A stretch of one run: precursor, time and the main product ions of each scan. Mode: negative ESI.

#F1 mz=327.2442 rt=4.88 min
114.057 / 999
166.020 / 408
85.033 / 245
130.092 / 245
59.011 / 163
79.957 / 163
83.053 / 163
124.008 / 163
129.012 / 163
147.031 / 163

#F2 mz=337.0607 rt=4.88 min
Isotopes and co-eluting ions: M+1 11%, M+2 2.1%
111.019 / 999
78.958 / 600
152.995 / 327
164.034 / 128
164.995 / 96
41.998 / 68
207.006 / 49
294.036 / 48
113.024 / 47

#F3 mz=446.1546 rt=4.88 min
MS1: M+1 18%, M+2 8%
210.043 / 999
80.968 / 141
178.017 / 113
414.100 / 113
61.991 / 85
190.013 / 85
96.964 / 56
124.007 / 56
163.063 / 56
208.034 / 56

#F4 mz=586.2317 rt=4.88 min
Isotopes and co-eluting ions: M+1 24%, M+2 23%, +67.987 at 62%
124.007 / 999
512.160 / 75

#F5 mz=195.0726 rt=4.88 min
42.001 / 999
55.029 / 999
75.009 / 666
79.960 / 666
44.997 / 285
59.016 / 285
63.965 / 285
67.023 / 285
72.996 / 285
76.969 / 285

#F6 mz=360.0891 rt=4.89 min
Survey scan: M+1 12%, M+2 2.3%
134.047 / 999
110.986 / 245
180.066 / 242
78.959 / 180
152.997 / 121

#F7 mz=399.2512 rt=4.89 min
219.049 / 999
131.081 / 799
124.007 / 599
59.011 / 400
128.036 / 400
173.101 / 400
179.044 / 400
217.044 / 400
73.025 / 200
75.005 / 200

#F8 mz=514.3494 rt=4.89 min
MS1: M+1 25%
61.989 / 999
452.335 / 48

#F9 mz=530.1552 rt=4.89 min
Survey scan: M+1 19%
124.007 / 999
61.989 / 503
367.098 / 92
79.956 / 46

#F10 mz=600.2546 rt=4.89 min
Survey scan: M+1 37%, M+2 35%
61.989 / 999
124.005 / 599
360.075 / 400
201.016 / 200
458.008 / 200
548.258 / 200
45.996 / 171
78.923 / 171
103.003 / 171
111.014 / 171

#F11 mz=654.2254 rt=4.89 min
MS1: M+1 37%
124.008 / 999
360.083 / 93
375.005 / 93
376.002 / 93
419.002 / 93
79.953 / 80
122.978 / 80
125.977 / 80
184.989 / 80
186.077 / 80

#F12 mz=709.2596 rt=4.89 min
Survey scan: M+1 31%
665.287 / 999
124.005 / 666
256.081 / 666
337.037 / 666
360.067 / 333
393.315 / 333
707.292 / 333
130.084 / 285
179.057 / 285
199.043 / 285

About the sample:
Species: Haliotis discus hannai
Mass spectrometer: ABI Sciex 5600 TripleTOF
Study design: Juvenile Pacific abalone were acclimated at 10 °C or 30 °C for 62 days, then exposed to acute 31 °C heat stress. Hepatopancreas metabolomes were compared before and after heat exposure to study metabolic adaptation to heat.
Run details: method: negative ion mode, HILIC; acclimation: 30 °C for 62 days; treatment: 31 °C acute heat for 3 hours; material: hepatopancreas; chromatography: HILIC; Acquity UPLC BEH Amide (100 x 2.1mm, 1.7µm)
Data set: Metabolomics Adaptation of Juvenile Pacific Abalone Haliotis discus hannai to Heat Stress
